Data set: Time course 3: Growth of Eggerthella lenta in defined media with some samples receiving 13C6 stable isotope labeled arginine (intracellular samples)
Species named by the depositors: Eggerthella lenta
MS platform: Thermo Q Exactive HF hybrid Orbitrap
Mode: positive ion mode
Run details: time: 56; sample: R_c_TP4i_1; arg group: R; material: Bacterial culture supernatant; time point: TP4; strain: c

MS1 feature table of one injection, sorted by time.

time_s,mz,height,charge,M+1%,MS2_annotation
62,116.1071,1.3e7,-,-,
62,114.0915,3.9e6,-,-,
62,318.7925,1.6e6,-,-,
62,144.1384,1.5e6,-,-,
62,73.0762,9.2e5,-,-,
62,313.1448,6.7e5,-,-,
62,182.9622,4.5e5,-,-,
63,105.9539,4.3e6,-,-,
63,140.9619,2.9e6,-,-,
63,117.1387,1.1e6,-,-,
63,468.3901,6.4e5,-,-,
63,141.9588,9.5e7,1,3,
63,144.9823,6.0e7,1,4,
63,287.8891,2.3e7,1,7,
63,159.9694,9.7e6,1,3,
63,184.9857,7.5e6,-,-,
63,139.9635,6.3e6,1,3,
63,526.4321,4.8e6,1,28,
63,118.0652,4.1e6,-,-,
63,488.3012,3.7e6,1,32,
63,305.8997,3.3e6,1,11,
63,121.9663,3.3e6,-,-,
63,512.4164,3.2e6,1,32,
63,285.8938,3.2e6,-,-,
63,186.9812,2.9e6,-,-,
63,584.4738,2.4e6,1,29,
63,433.8195,2.0e6,1,14,
63,142.9592,1.9e6,1,16,
63,123.9645,1.6e6,-,-,
63,392.7928,1.4e6,1,15,
63,359.8190,1.4e6,-,-,
63,145.9546,1.3e6,-,-,
63,98.9615,1.3e6,-,-,
63,131.9620,1.3e6,-,-,
63,264.8733,1.2e6,-,-,
63,546.4010,9.2e5,-,-,
63,100.9321,8.2e5,-,-,
63,114.9564,7.6e5,-,-,
63,291.8847,7.4e5,-,-,
63,336.3265,6.9e5,-,-,
63,133.9601,6.7e5,-,-,
63,116.9720,6.4e5,-,-,
63,157.9741,5.8e5,-,-,
63,112.9560,4.5e5,-,-,
63,145.9794,4.4e5,-,-,
63,431.8244,4.3e5,-,-,
64,460.2699,1.0e8,1,29,C26H38NO6+
64,432.2386,3.2e7,1,26,
64,97.9689,2.2e7,1,2,
64,415.2120,1.4e7,1,25,
64,570.4583,7.1e6,1,32,
64,556.4427,3.7e6,1,36,
64,214.0804,1.9e6,-,-,
64,119.0857,1.9e6,-,-,
64,628.5002,1.8e6,1,33,
64,72.9372,1.7e6,-,-,
64,95.9735,1.3e6,-,-,
64,115.0656,1.1e6,-,-,
64,214.0740,8.8e5,-,-,
64,115.0682,7.4e5,-,-,
64,91.0543,6.7e5,-,-,
64,281.1385,6.2e5,-,-,
64,214.1479,6.1e5,-,-,
64,515.1370,4.9e5,-,-,
64,98.9693,4.4e5,-,-,
64,228.1961,6.2e6,1,14,C13H26NO2+
64,138.9955,5.2e6,1,3,
64,614.4846,5.2e6,1,38,
64,273.2540,2.5e6,1,18,
64,207.1594,7.5e5,-,-,
64,590.4273,6.3e5,-,-,
64,214.0674,5.4e5,-,-,
65,404.2072,4.2e6,1,22,
65,600.4688,2.8e6,1,33,
65,387.1806,2.2e6,1,22,
65,279.0936,2.0e6,1,23,
65,672.5265,1.0e6,1,45,
65,658.5109,3.9e6,1,39,
65,644.4954,2.3e6,-,-,
65,214.1802,1.7e6,-,-,
65,259.2385,8.2e5,-,-,
65,246.1703,5.1e5,-,-,
66,74.0966,4.4e7,-,-,
66,702.5375,1.5e6,-,-,
66,219.1876,7.7e5,-,-,
66,251.1857,1.4e7,1,13,
66,341.2803,8.6e6,1,20,CUDA (internal standard); C19H36N2O3 [M+H]+
66,296.2435,2.2e6,-,-,
66,746.5633,1.2e6,-,-,
66,688.5216,8.3e5,-,-,
66,200.1645,7.7e5,-,-,
66,274.2015,7.5e5,-,-,
66,309.2275,7.0e5,-,-,
66,732.5479,6.6e5,-,-,
66,227.1643,5.1e5,-,-,
66,290.2326,4.4e5,-,-,
67,256.3002,1.9e7,-,-,C17H38N+
67,113.9638,7.8e6,1,2,
67,98.5121,6.4e6,-,-,
67,235.1907,6.0e6,1,14,C12H27O4+
